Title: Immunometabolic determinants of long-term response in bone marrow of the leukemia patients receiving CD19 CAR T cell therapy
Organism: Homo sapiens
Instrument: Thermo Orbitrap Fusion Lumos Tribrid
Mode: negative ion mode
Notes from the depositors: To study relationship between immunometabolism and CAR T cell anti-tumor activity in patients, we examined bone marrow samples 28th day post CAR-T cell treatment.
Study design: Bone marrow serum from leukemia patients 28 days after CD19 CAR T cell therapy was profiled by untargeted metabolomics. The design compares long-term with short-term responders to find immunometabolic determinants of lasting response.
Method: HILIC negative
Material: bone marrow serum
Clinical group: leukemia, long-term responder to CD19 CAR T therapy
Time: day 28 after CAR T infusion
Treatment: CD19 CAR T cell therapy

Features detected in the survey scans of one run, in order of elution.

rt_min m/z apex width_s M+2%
1.42 323.2230 9.2e5 7 -
1.42 267.1965 8.3e5 2 -
1.42 479.3382 6.4e5 15 -
1.42 182.0459 5.6e5 3 -
1.42 183.1027 5.5e5 4 -
1.42 361.2384 3.5e5 11 -
1.42 211.1339 3.4e5 4 -
1.42 401.2006 3.4e5 4 -
1.42 246.0749 2.5e5 2 -
1.42 551.3959 2.2e5 10 -
1.42 443.1749 1.9e5 2 -
1.42 335.2229 6.4e5 5 -
1.42 188.0717 6.2e5 2 -
1.42 268.0397 4.4e5 3 -
1.42 329.2335 4.0e5 5 -
1.42 505.3540 4.0e5 8 -
1.42 239.1290 3.6e5 3 -
1.42 405.2650 3.2e5 4 -
1.42 189.0557 3.1e5 3 -
1.42 327.2180 2.7e5 2 -
1.42 199.1340 2.6e5 21 -
1.42 375.2541 2.6e5 9 -
1.42 285.2435 2.5e5 2 -
1.42 201.1497 2.4e5 3 -
1.42 227.1289 2.2e5 12 -
1.42 347.2228 2.1e5 11 -
1.42 265.2172 2.1e5 3 -
1.42 265.1809 1.8e5 5 -
1.42 209.1182 1.8e5 5 -
1.42 503.3380 1.7e5 7 -
1.42 199.0976 1.7e5 4 -
1.42 173.0720 1.6e5 15 -
1.42 287.2228 1.5e5 6 -
1.42 381.2649 1.3e5 14 -
1.42 365.2334 1.1e5 2 -
1.42 314.1231 9.7e4 6 -
1.43 267.1238 1.1e6 13 -
1.43 185.1183 8.7e5 28 -
1.43 249.1132 8.0e5 2 -
1.43 163.0765 6.6e5 11 -
1.43 160.0404 6.1e5 3 -
1.43 449.2915 5.1e5 2 -
1.43 299.2229 3.0e5 7 -
1.43 243.1601 2.8e5 4 -
1.43 269.1308 2.7e5 3 -
1.43 255.1140 2.4e5 3 -
1.43 237.1498 2.2e5 6 -
1.43 447.3119 2.1e5 10 -
1.43 229.1444 1.5e5 3 -
1.43 423.2395 1.2e5 5 -
1.43 188.1373 1.2e5 4 -
1.44 427.2163 7.5e5 7 -
1.44 167.0866 7.0e5 7 -
1.44 333.2069 6.1e5 7 -
1.44 129.0195 3.7e5 6 -
1.44 238.0435 2.5e5 3 -
1.44 507.2239 2.5e5 3 -
1.44 451.2165 1.6e5 6 -
1.45 457.3540 6.5e5 6 -
1.45 167.0462 4.5e5 3 -
1.45 323.0902 2.6e5 8 -
1.45 102.0097 2.4e5 9 -
1.45 373.0460 2.3e5 7 -
1.46 265.0749 3.0e5 5 -
1.46 321.2074 2.1e5 14 -
1.46 326.0647 1.3e5 4 -
1.47 213.1496 1.1e6 7 -
1.47 387.2541 4.4e5 6 -
1.47 290.9689 4.2e5 13 -
1.47 381.1382 1.9e5 5 -
1.47 211.0976 1.5e5 6 -
1.48 557.3213 1.0e6 6 -
1.48 215.1652 9.8e5 6 -
1.48 361.2032 2.2e5 3 -
1.48 605.3222 1.2e5 5 -
1.48 166.9937 1.0e5 33 -
1.49 146.9660 8.1e5 6 -
1.49 399.3271 5.8e5 5 -
1.49 585.3529 3.0e5 6 -
1.49 583.3371 2.8e5 6 -
1.49 581.3216 2.3e5 6 -
1.49 395.1535 1.6e5 6 -
1.49 516.3180 1.2e5 4 -
1.49 373.3116 8.9e4 3 -
1.49 244.9759 8.6e4 4 -
1.49 564.4352 8.6e4 4 -
1.49 375.3269 8.3e4 3 -
1.50 266.5506 2.6e5 9 -
1.51 278.0306 1.1e5 5 -
1.52 214.0333 4.7e5 8 -
1.52 319.2644 4.5e5 13 -
1.52 114.0196 2.5e5 11 -
1.52 495.3335 8.4e4 6 -
1.52 561.4160 7.0e4 2 -
1.53 265.1449 5.0e5 4 -
1.53 329.1178 3.0e5 3 -
1.53 521.3853 2.0e5 9 -
1.53 299.1418 1.9e5 4 -
1.53 235.9718 1.5e5 15 -
1.53 385.2597 1.2e5 14 -
1.53 355.2492 1.0e5 15 -
1.53 346.2832 9.1e4 8 -
1.53 359.1866 6.6e4 3 -
1.54 273.1456 2.5e5 7 -
1.54 331.1911 1.7e5 15 -
1.54 319.1913 1.5e5 8 -
1.54 237.9697 1.4e5 16 -
1.54 417.2652 1.3e5 6 -
1.54 353.2335 1.1e5 16 -
1.54 537.2513 9.5e4 4 -
1.54 503.3381 9.2e4 5 -
1.54 341.1961 7.2e4 6 -
1.54 298.2106 6.8e4 5 -
1.54 173.1183 6.1e5 9 -
1.54 217.0618 2.8e5 13 -
1.54 179.0715 7.7e4 6 -
1.54 214.1449 7.6e4 7 -
1.55 245.0671 9.1e5 6 -
1.55 283.1915 7.4e5 9 -
1.55 169.0870 1.7e5 9 -
1.55 469.3538 9.9e4 6 -
1.55 323.1866 9.5e4 7 -
1.55 377.2340 8.5e4 6 -
1.55 142.0203 8.2e4 21 -
1.56 297.2072 3.9e5 11 -
1.56 345.2801 3.7e5 9 -
1.56 268.0551 3.0e5 4 -
1.56 129.0310 2.4e5 5 -
1.56 180.1031 1.2e5 5 -
1.56 507.3308 9.9e4 7 -
1.56 300.5860 9.4e4 8 -
1.56 417.3382 9.1e4 8 -
1.56 167.0350 8.5e4 4 -
1.56 365.2333 7.6e4 8 -
1.57 447.3120 5.2e5 3 -
1.57 445.2963 3.2e5 3 -
1.57 485.7440 3.0e5 11 -
1.57 351.1637 2.9e5 9 -
1.57 282.9789 2.2e5 7 -
1.57 271.1915 1.6e5 10 -
1.57 477.1626 1.2e5 10 -
1.57 112.9992 1.2e5 8 -
1.57 284.2231 9.5e4 8 -
1.58 296.0852 1.0e6 9 -
1.58 449.1314 6.4e5 13 -
1.58 239.0754 6.3e5 9 -
1.58 307.1916 3.4e5 12 -
1.58 228.1604 3.1e5 5 -
1.58 107.0502 2.8e5 6 -
1.58 305.1757 2.2e5 7 -
1.58 449.3276 1.9e5 5 -
1.58 265.0634 1.9e5 10 -
1.58 519.3696 1.7e5 13 -
1.58 130.0618 1.5e5 11 -
1.58 230.0618 1.2e5 5 -
1.58 506.3572 1.2e5 5 -
1.58 604.3616 1.1e5 16 -
1.58 672.3900 1.0e5 12 -
1.58 369.2648 9.1e4 5 -
1.58 465.3223 8.9e4 3 -
1.58 231.5531 8.2e4 6 -
1.58 357.2651 8.0e4 4 -
1.58 341.2335 7.9e4 5 -
1.58 379.1956 7.2e4 5 -
1.58 220.0810 7.2e4 6 -
1.58 484.2304 7.0e4 7 -
1.59 521.3489 9.8e5 4 -
1.59 157.0870 8.8e5 5 -
1.59 135.0451 7.5e5 6 -
1.59 487.2736 4.6e5 4 -
1.59 300.0844 2.8e5 7 -
1.59 420.2087 2.8e5 4 -
1.59 473.2885 2.5e5 4 -
1.59 427.2626 1.9e5 4 -
1.59 484.7358 1.9e5 12 -
1.59 267.0907 1.9e5 17 -
1.59 603.3495 1.2e5 16 -
1.59 343.0858 1.1e5 5 -
1.59 495.7290 9.6e4 7 -
1.59 497.3490 8.0e4 7 -
1.59 94.9950 7.7e4 26 -
1.60 471.7286 5.4e5 10 -
1.60 295.1915 4.3e5 13 -
1.60 224.0746 2.5e5 12 -
1.60 274.0245 2.3e5 26 -
1.60 650.4047 2.2e5 13 -
1.60 543.3311 2.1e5 4 -
1.60 307.1301 1.9e5 9 -
1.60 204.9812 1.4e5 8 -
1.60 226.0675 1.3e5 9 -
1.60 209.1183 1.3e5 5 -
1.60 265.0305 1.1e5 15 -
1.60 566.3492 1.1e5 4 -
1.60 277.1445 7.3e4 9 -
1.60 349.2022 6.5e4 6 -
1.61 155.0714 3.8e5 7 -
1.61 508.3410 2.2e5 19 -
1.61 483.7286 1.8e5 9 -
1.61 314.1006 1.2e5 7 -
1.61 352.2858 1.1e5 2 -
1.61 653.4240 9.1e4 10 -
1.61 279.1601 7.2e4 6 -
1.61 369.2282 6.9e4 5 -
1.62 191.0198 2.4e5 25 -
1.62 341.9661 2.0e5 41 -
1.62 195.0448 1.7e5 30 -
1.62 363.2179 1.3e5 33 -
1.62 297.0746 8.1e4 4 -
1.63 221.0820 4.3e5 6 -
1.63 506.3254 2.3e5 18 -
1.63 239.5771 1.7e5 11 -
1.63 486.2457 1.7e5 10 -
1.63 423.2393 1.5e5 7 -
1.63 192.0666 1.0e5 6 -
1.64 173.0203 1.3e5 3 -
1.64 288.0042 9.8e4 13 -
1.64 238.0846 7.8e4 8 -
1.65 194.9886 1.0e5 25 -
1.65 233.0571 7.8e4 11 -
1.65 330.2369 7.4e4 6 -
1.66 172.0880 6.0e5 11 -
1.66 216.0778 5.3e5 10 -
1.66 669.3900 4.8e5 6 -
1.66 263.0230 3.4e5 10 -
1.66 326.1011 2.9e5 6 -
1.66 652.4205 2.2e5 16 -
1.66 530.3024 2.1e5 41 -
1.66 128.0508 1.5e5 6 -
1.66 371.1017 1.4e5 4 -
1.66 297.1245 1.3e5 20 -
1.66 695.4049 1.0e5 7 -
1.66 425.2553 9.7e4 2 -
1.66 693.3899 9.3e4 5 -
1.66 403.0368 7.8e4 6 -
1.66 365.2334 7.4e4 4 -
1.67 256.0591 7.5e5 7 -
1.67 273.9814 1.9e5 4 -
1.67 255.1027 1.3e5 5 -
1.67 697.4208 1.2e5 6 -
1.67 431.2112 8.5e4 12 -
1.67 532.2994 7.8e4 13 -
1.67 169.1234 7.2e4 19 -
1.68 253.1347 3.6e5 43 -
1.68 271.9630 9.3e4 37 -
1.69 143.0714 3.7e5 27 -
1.69 388.1883 2.0e5 38 -
1.69 531.3059 8.3e4 6 -
1.70 507.2239 2.4e5 14 -
1.70 153.9816 1.2e5 16 -
1.70 422.2552 7.0e4 5 -
1.70 196.9943 6.6e4 17 -
1.71 135.8947 1.5e5 12 -
1.71 111.0312 7.5e4 8 -
1.71 129.0198 7.4e4 20 -
1.72 161.0455 1.2e5 25 -
1.72 221.0668 6.7e4 4 -
1.73 257.1758 7.7e5 11 -
1.73 281.1758 2.4e5 29 -
1.73 445.1906 2.0e5 18 -
1.73 129.0681 1.3e5 9 -
1.73 156.0649 8.2e4 13 -
1.73 274.5258 7.3e4 7 -
1.74 198.0231 1.9e5 7 -
1.74 373.0461 1.5e5 10 -
1.74 186.1217 1.2e5 21 -
1.74 214.1448 1.0e5 13 -
1.74 144.0491 9.1e4 17 -
1.74 157.1234 6.9e4 13 -
1.74 247.0725 6.8e4 6 -
1.75 91.0553 1.1e5 10 -
1.76 212.1292 1.9e5 7 -
1.76 271.0936 1.2e5 7 -
1.77 116.9352 7.8e4 15 -
1.78 125.0357 2.7e5 8 -
1.78 160.9373 2.5e5 8 -
1.78 115.0449 6.5e4 3 -
1.81 323.0902 5.7e5 7 -
1.81 337.0752 2.4e5 7 -
1.81 379.1211 1.6e5 6 -
1.81 251.0959 7.1e4 20 -
1.81 313.1749 6.8e4 5 -
1.82 331.0608 6.8e5 7 -
1.82 393.1322 5.0e5 9 -
1.82 165.0709 1.3e5 6 -
1.82 285.8879 1.2e5 39 -
1.82 470.0680 1.1e5 8 -
1.82 144.0506 1.1e5 8 -
1.82 367.0374 1.0e5 8 -
1.82 394.0562 9.0e4 8 -
1.82 299.0456 8.7e4 6 -
1.82 736.4211 8.2e4 5 -
1.82 351.2543 8.0e4 16 -
1.82 118.0299 7.8e4 29 -
1.83 163.0401 2.2e5 25 -
1.83 83.0251 1.7e5 17 -
1.83 216.8538 1.7e5 23 -
1.83 132.9233 1.3e5 50 -
1.83 612.2622 1.1e5 27 -
1.83 461.1240 8.3e4 8 -
1.83 314.1147 8.1e4 8 -
1.83 258.8644 7.8e4 14 -
1.83 220.0810 7.3e4 33 -
1.84 341.2335 8.5e4 27 -
1.84 355.2492 7.5e4 13 -
1.84 319.2311 7.2e4 13 -
1.85 194.9059 2.5e5 4 -
1.85 341.0123 2.5e5 5 -
1.85 174.9340 1.7e5 73 -
1.87 211.0723 3.1e5 8 -
1.87 387.1411 6.9e4 13 -
1.88 151.0513 4.8e5 9 -
1.88 95.9523 1.7e5 10 -
1.88 257.9836 6.6e4 4 -
1.89 130.0659 1.2e5 9 -
1.89 143.0314 8.8e4 12 -
1.89 400.2497 8.8e4 8 -
1.90 387.1849 9.2e5 38 -
1.90 129.0674 1.8e5 3 -
1.90 317.1758 8.6e4 17 -
1.91 255.1602 6.6e5 16 -
1.91 171.0564 4.3e5 39 -
1.91 130.0618 1.9e5 20 -
1.91 279.1601 9.1e4 21 -
1.92 159.1027 7.0e5 14 -
1.92 160.9373 3.0e5 13 -
1.92 327.2543 1.3e5 12 -
1.93 279.0987 2.5e5 49 -
1.93 223.0977 1.0e5 9 -
1.93 463.3069 9.6e4 19 -
1.93 319.2311 7.2e4 8 -
1.93 256.1636 1.0e5 18 -
1.93 281.1146 8.7e4 9 -
1.93 298.2470 7.0e4 13 -
1.93 307.1300 7.0e4 26 -
1.93 380.0185 6.6e4 16 -
1.94 147.0299 9.5e4 35 -
1.94 349.1406 9.0e4 16 -
1.94 218.0458 7.0e4 9 -
1.94 115.0450 7.0e4 6 -
1.95 289.1058 6.9e4 7 -
1.96 223.1340 6.0e5 12 -
1.96 367.2490 8.8e4 28 -
1.96 653.4238 7.5e4 14 -
1.96 239.0671 6.5e4 5 -
1.97 219.0775 5.6e5 58 -
1.97 231.0515 4.4e5 19 -
1.97 257.0780 1.3e5 13 -
1.97 419.1693 1.1e5 10 -
1.97 259.1915 9.5e4 11 -
1.97 626.3955 8.8e4 12 -
1.97 651.4085 8.0e4 14 -
1.98 389.0913 1.4e5 11 -
1.99 225.0437 1.1e5 15 -
2.00 297.0746 2.1e5 14 -
2.02 624.3893 9.4e5 20 -
2.02 648.3895 2.6e5 16 -
2.02 423.2391 1.0e5 17 -
2.02 291.9888 9.5e4 44 -
2.02 422.2554 9.2e4 20 -
2.02 672.3895 8.7e4 13 -
2.02 445.2218 8.6e4 12 -
2.02 407.1691 8.0e4 35 -
2.02 271.9993 7.1e4 17 -
2.02 532.3003 7.0e4 15 -
2.02 130.0557 6.9e4 11 -
2.03 101.0608 1.0e6 17 -
2.03 172.0404 6.7e5 47 -
2.03 228.9809 3.0e5 21 -
2.03 85.0659 2.7e5 16 -
2.03 222.9919 1.6e5 13 -
2.03 268.9735 1.6e5 19 -
2.03 168.0567 1.0e5 27 -
2.03 433.1459 1.0e5 9 -
2.03 159.0564 9.1e4 32 -
2.03 184.0517 6.8e4 6 -
2.04 211.0588 1.0e6 39 -
2.04 261.1343 7.9e4 13 -
2.05 160.9373 2.5e5 3 -
2.05 296.0206 1.0e5 14 -
2.05 207.0510 8.9e4 28 -
2.06 625.3927 3.0e5 35 -
2.06 299.0168 2.2e5 16 -
2.06 649.3930 9.2e4 35 -
2.06 329.1525 7.1e4 37 -
2.07 307.1036 4.3e5 11 -
2.07 129.0684 1.5e5 10 -
2.07 189.0114 7.7e4 17 -
2.07 173.0440 7.3e4 32 -
2.08 300.0844 2.1e5 8 -
2.08 187.0144 1.9e5 21 -
2.08 199.1088 1.0e5 11 -
2.08 212.0621 1.0e5 21 -
2.08 268.0886 8.6e4 18 -
2.11 132.0454 7.7e5 21 -
2.11 176.0353 1.8e5 22 -
2.11 344.9948 1.1e5 14 -
2.11 338.2704 6.7e4 8 -
2.12 216.0336 1.1e5 13 -
2.12 490.2003 8.8e4 14 -
2.13 267.0850 5.4e5 20 -
